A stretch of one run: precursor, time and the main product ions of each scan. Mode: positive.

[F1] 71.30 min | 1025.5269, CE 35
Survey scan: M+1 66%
294.862:265 447.104:162 969.943:680 980.554:999 983.188:612

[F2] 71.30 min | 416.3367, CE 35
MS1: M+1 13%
145.032:409 177.148:227 227.073:94 231.836:119 237.258:745 243.284:215 252.038:129 257.002:253 263.206:195 268.889:181 283.162:176 309.242:128 322.062:242 339.227:934 349.359:164 357.231:999 367.260:261 370.184:102 378.236:149 385.364:215 398.173:359 399.170:357

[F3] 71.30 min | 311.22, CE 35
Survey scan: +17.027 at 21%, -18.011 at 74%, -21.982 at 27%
109.007:15 136.908:13 139.054:13 168.944:16 170.875:15 184.986:26 227.108:16 253.117:46 255.146:10 265.219:20 275.214:109 293.149:999 296.141:14

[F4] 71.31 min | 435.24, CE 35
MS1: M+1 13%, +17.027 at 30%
159.187:11 253.208:38 259.051:13 295.325:11 313.359:14 329.866:20 337.165:18 347.170:32 355.066:11 359.305:162 366.964:20 377.249:50 388.032:13 388.758:24 399.103:22 416.790:220 417.404:999

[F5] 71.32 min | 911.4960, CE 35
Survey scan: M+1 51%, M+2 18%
419.437:331 421.115:595 437.124:549 477.338:122 479.812:243 627.420:900 635.249:999 673.623:183 675.371:335 815.157:133 820.935:294 872.601:170 888.517:526 893.505:426

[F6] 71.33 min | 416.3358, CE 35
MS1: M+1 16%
145.020:304 157.004:82 184.831:94 219.215:589 237.136:639 239.156:110 255.185:285 269.221:325 273.189:72 277.034:68 293.109:364 338.130:78 339.226:999 343.017:127 349.259:216 355.404:71 357.199:363 367.341:580 373.128:98 381.146:79 397.705:67 399.408:107

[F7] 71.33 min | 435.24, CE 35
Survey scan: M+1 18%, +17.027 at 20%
267.028:41 359.195:94 371.175:30 372.298:20 389.060:12 417.253:999

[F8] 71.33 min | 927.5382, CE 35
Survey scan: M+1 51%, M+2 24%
587.340:103 651.262:999 785.639:478 908.407:565 909.367:541

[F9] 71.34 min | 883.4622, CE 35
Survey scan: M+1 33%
511.254:163 599.103:108 607.100:60 617.040:299 689.539:59 701.224:218 712.214:471 721.484:179 724.694:402 725.582:61 806.463:383 816.875:72 819.382:79 821.205:999 823.541:409 824.496:264 825.541:244 846.664:652 847.460:317 865.695:226

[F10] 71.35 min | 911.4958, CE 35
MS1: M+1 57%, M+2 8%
269.872:999 541.544:423 602.154:618 772.827:294 782.301:857 786.379:976 893.338:993

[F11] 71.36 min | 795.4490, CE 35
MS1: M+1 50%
261.264:14 273.151:50 321.220:43 327.165:13 365.191:15 381.286:86 421.412:345 439.300:635 453.177:16 456.949:18 539.290:23 544.668:30 579.578:145 584.583:32 586.888:14 597.283:999 597.936:27 615.181:212 618.938:49 684.812:29 762.493:25 763.524:58

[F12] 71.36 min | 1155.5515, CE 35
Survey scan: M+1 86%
345.473:466 476.839:203 1014.203:999 1055.320:738

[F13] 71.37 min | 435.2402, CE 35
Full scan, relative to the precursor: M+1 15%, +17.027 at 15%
319.227:12 335.052:24 359.256:166 370.953:23 377.076:13 399.434:37 416.691:139 417.355:999 425.953:13

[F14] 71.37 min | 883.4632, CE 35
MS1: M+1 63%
310.713:640 423.242:170 499.300:406 551.244:130 599.373:999 670.547:332 707.000:99 764.585:866 795.387:895 800.452:762 820.562:353 821.216:355 865.221:335

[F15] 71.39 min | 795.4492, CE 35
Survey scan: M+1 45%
243.178:33 245.142:19 257.221:11 265.055:29 403.461:45 421.376:183 437.316:53 439.342:811 457.448:21 579.637:50 597.314:999 614.908:291 615.647:46 662.735:24 702.371:22 749.479:42

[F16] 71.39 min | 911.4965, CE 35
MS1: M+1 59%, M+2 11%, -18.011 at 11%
341.315:377 539.253:121 633.360:49 709.711:52 730.778:375 780.064:204 790.360:456 795.250:183 856.555:999

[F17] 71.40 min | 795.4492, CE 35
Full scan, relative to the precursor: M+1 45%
338.884:37 386.398:52 403.462:47 409.238:36 410.149:54 410.775:71 421.266:377 422.355:234 439.226:204 440.393:381 491.526:36 580.742:43 597.418:799 598.494:999 615.231:141 616.207:108 633.985:43 693.394:46 707.730:86 733.932:35 738.953:34 779.162:44

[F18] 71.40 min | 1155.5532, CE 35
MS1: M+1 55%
440.170:283 538.446:178 766.174:228 1136.413:999

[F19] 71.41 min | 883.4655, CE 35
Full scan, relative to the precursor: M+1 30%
351.025:149 575.647:174 599.665:82 621.229:333 637.127:148 765.414:257 774.268:110 809.329:357 819.454:444 821.014:999 847.517:71 861.839:897 865.467:234

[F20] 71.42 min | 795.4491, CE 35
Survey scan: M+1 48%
245.089:42 285.274:19 299.227:11 311.015:10 327.132:12 337.111:13 363.127:11 365.181:22 381.273:23 403.445:37 421.282:358 439.243:653 456.479:37 457.302:24 533.407:11 561.326:13 579.316:64 596.820:97 597.425:999 615.012:178 632.920:40 777.210:15

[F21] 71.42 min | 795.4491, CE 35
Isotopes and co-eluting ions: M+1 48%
231.131:23 239.110:18 245.143:59 320.809:30 351.088:25 365.068:19 381.273:25 403.457:24 404.394:20 409.227:17 421.246:389 422.399:93 439.293:999 440.325:255 468.091:27 597.325:971 598.418:347 614.894:212 615.965:61 633.186:17 696.560:28 760.322:17

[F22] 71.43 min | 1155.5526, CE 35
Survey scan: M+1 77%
612.066:519 822.469:659 907.568:471 943.854:836 1131.408:999

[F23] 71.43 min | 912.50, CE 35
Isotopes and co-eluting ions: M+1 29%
351.805:999 596.472:180 763.756:71 859.807:185 893.190:610 894.338:144

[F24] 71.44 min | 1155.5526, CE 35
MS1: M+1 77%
805.164:137 1094.767:999

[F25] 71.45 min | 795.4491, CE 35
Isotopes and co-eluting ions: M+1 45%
241.273:28 245.099:25 285.163:16 298.782:18 381.243:64 394.362:28 403.412:17 409.360:21 421.285:249 422.414:141 439.303:796 440.323:292 455.050:24 457.219:66 579.638:46 580.441:38 596.720:65 597.349:999 598.343:505 615.179:231 616.009:71 777.992:20

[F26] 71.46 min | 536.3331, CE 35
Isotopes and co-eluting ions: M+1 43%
183.935:128 258.238:31 309.383:13 408.302:11 436.483:15 445.781:17 500.360:124 518.444:999 519.454:15

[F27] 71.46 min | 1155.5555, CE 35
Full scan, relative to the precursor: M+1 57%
876.550:999 1048.893:498 1093.511:600

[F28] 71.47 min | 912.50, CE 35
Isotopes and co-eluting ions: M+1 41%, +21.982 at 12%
816.935:529 849.284:552 853.611:905 874.651:460 884.473:523 894.670:999

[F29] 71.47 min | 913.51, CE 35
367.502:706 811.134:960 886.392:999

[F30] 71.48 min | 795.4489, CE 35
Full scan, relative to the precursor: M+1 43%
244.921:38 273.013:57 321.182:112 381.274:86 382.446:92 404.441:102 421.250:231 423.371:165 439.277:419 440.307:634 441.381:288 457.715:40 458.433:49 552.132:59 579.552:84 580.534:106 581.462:73 597.394:197 598.377:999 599.338:730 616.268:275 736.775:34

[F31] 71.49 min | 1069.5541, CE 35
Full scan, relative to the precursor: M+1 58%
808.557:999 995.584:729

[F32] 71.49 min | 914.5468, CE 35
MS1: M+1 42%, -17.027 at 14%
331.657:107 363.375:133 409.124:60 442.437:58 489.074:109 531.519:138 586.804:999 631.605:230 757.822:275 758.881:953 796.579:542 822.781:334 831.921:153 870.816:339 874.190:72 896.833:134

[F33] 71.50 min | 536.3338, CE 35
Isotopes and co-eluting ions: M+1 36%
184.096:158 353.359:14 436.155:17 494.455:12 500.430:98 502.999:13 518.374:999

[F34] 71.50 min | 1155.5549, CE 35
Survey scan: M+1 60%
342.480:999 497.445:526 984.209:717

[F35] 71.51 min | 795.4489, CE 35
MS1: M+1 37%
245.283:53 283.278:40 365.276:42 421.273:176 422.370:329 423.399:125 439.227:361 440.360:731 441.309:169 457.725:37 459.395:29 496.049:25 497.128:22 526.083:22 579.663:79 580.453:46 581.443:40 597.309:246 598.350:999 599.363:420 615.927:286 617.239:95

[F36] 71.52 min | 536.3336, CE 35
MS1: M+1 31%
184.152:145 258.068:13 335.847:16 500.486:163 518.389:999 519.407:16

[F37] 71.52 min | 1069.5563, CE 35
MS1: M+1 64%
766.231:999

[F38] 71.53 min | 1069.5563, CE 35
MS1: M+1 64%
809.470:236 825.325:398 852.462:939 854.527:999 1047.278:178

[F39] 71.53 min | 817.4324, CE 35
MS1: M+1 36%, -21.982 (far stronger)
269.013:94 281.183:40 299.028:174 307.101:13 341.285:15 343.196:238 361.096:999 371.453:21 473.146:25 637.432:14 655.312:64 665.919:23 683.478:66 737.517:99 745.182:24 763.448:34 771.746:81 781.382:13 788.538:63 799.462:46

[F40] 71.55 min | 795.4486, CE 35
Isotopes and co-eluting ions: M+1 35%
286.317:34 313.289:25 339.090:25 381.891:99 404.283:31 421.345:155 422.178:233 423.443:203 439.220:340 440.312:702 441.337:619 456.429:34 457.217:31 579.425:81 580.220:57 581.487:103 597.296:420 598.446:999 599.490:977 616.020:132 617.020:106 667.478:39

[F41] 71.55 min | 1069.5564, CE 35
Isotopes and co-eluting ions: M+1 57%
875.439:114 907.950:866 991.276:999 1051.913:785

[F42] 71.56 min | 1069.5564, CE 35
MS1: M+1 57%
849.518:681 850.588:104 855.598:227 938.029:999 980.554:412 990.057:324 1025.906:179

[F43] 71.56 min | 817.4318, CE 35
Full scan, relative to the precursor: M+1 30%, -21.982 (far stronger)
268.817:410 281.240:209 299.185:153 325.122:16 343.042:850 361.249:999 379.000:27 479.476:82 560.724:70 563.495:39 597.023:115 655.602:309 656.610:32 683.385:119 737.616:62 741.354:52 744.609:27 755.471:66 758.711:15 771.137:31 773.891:71 800.128:83

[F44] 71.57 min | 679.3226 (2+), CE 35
304.912:111 526.326:585 532.212:999 633.038:121 634.453:494 650.160:284 660.772:254 713.115:789 1079.701:105 1175.523:95

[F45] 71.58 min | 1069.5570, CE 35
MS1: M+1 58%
385.384:142 609.628:570 848.377:999 852.458:264

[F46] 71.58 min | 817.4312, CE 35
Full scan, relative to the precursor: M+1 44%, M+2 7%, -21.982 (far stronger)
269.002:192 281.091:91 299.174:194 325.199:21 343.158:446 344.222:19 361.174:999 379.100:98 479.463:33 587.621:30 632.963:49 641.798:56 655.381:180 656.590:18 681.200:20 683.752:66 700.636:19 737.428:80 741.892:46 784.373:24 799.376:58 800.776:31

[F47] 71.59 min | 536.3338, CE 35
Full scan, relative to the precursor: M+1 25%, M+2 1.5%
184.056:234 185.198:14 240.223:11 258.321:29 335.083:10 354.281:12 407.372:13 417.119:13 421.283:18 436.482:16 500.416:94 501.478:31 514.927:12 518.368:999 519.413:721

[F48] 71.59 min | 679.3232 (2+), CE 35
204.735:999 229.099:135 350.048:111 367.191:107 445.722:136 467.973:101 481.450:92 492.409:163 508.167:320 575.557:130 602.448:64 630.619:155 642.578:70 647.853:671 660.752:156 661.787:380 721.486:827 725.461:64 790.393:680 857.652:244 865.622:189 873.650:114

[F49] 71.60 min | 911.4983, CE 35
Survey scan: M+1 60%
660.006:999 894.697:367

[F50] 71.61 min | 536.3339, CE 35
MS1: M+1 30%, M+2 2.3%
184.146:186 185.125:12 443.310:49 490.712:22 499.529:13 500.428:103 501.352:85 518.439:999 519.442:813 528.477:56

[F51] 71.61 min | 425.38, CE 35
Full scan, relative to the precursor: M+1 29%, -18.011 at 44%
163.002:45 177.198:54 189.037:61 191.072:135 205.229:48 215.204:68 217.175:140 219.228:43 229.147:105 231.203:79 232.944:40 234.862:39 241.211:41 247.308:55 271.165:50 287.226:45 297.360:40 315.250:47 351.353:55 367.290:49 389.188:41 407.465:999

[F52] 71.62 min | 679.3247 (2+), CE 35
207.293:228 268.215:311 293.544:279 321.105:265 325.312:182 423.734:261 459.335:268 506.316:317 537.246:354 547.122:184 548.552:971 563.092:570 606.272:439 621.448:248 637.233:551 657.209:189 660.989:574 661.603:999 795.413:437 1018.885:451 1050.996:181 1244.847:457

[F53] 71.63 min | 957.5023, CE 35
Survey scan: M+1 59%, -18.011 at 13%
480.728:306 581.108:382 786.145:410 794.240:999 939.581:730

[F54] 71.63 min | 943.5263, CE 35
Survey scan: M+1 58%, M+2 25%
356.870:999 812.468:615

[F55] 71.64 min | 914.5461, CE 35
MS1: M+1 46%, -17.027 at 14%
401.107:240 442.909:999 455.164:369 896.323:239

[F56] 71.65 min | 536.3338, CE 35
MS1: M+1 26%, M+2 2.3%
184.173:227 185.052:174 258.310:27 339.113:32 459.377:25 500.727:62 501.526:94 518.829:346 519.475:999 528.251:51

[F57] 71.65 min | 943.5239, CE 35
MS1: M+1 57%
806.961:999 885.490:655 925.411:747

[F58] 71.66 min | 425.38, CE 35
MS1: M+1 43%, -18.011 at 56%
121.063:38 191.113:121 196.964:40 201.101:39 203.102:115 205.186:68 215.249:53 217.266:137 229.235:100 231.138:81 269.284:42 271.293:110 273.266:57 283.335:62 287.218:53 313.206:85 327.328:66 355.294:44 366.826:41 383.224:39 407.407:999 411.149:43

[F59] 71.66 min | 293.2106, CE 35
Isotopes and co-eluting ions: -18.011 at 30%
151.148:11 191.242:13 199.042:16 209.141:10 214.987:11 217.258:10 219.239:30 228.972:10 235.099:15 251.094:11 257.135:88 275.202:999

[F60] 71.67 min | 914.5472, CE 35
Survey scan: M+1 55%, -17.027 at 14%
555.554:171 692.372:323 714.571:123 766.846:234 869.219:747 896.750:999 897.476:438

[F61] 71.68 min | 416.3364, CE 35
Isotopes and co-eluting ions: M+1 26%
125.097:62 135.134:81 144.960:348 149.080:107 163.084:66 167.183:79 180.811:40 204.139:38 213.145:48 219.093:395 227.245:76 237.247:474 255.117:223 269.216:65 283.278:88 297.161:165 339.235:569 349.329:142 352.304:38 357.260:999 367.071:133 398.291:178

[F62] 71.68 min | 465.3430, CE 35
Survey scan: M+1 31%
155.956:699 179.944:25 181.021:44 191.862:44 203.152:38 209.084:61 210.085:89 227.170:26 241.038:16 248.876:13 279.217:34 391.356:17 394.442:44 401.215:15 419.305:503 424.298:14 429.201:37 433.272:41 437.152:42 447.374:999 457.797:30

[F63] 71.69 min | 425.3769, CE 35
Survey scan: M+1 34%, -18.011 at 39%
161.138:430 186.953:332 190.998:767 205.178:573 217.159:785 219.102:599 229.131:619 231.072:667 233.067:366 243.175:582 245.290:469 257.281:648 261.047:334 271.245:498 273.334:527 275.207:713 287.205:999 296.689:359 301.094:805 315.373:383 383.291:354 411.097:423

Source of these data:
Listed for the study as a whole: food metagenome, blank sample
Acquired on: LTQ-FT (Thermo Fisher Scientific)
Sample: organism: food metagenome; food: Pork hum
Project: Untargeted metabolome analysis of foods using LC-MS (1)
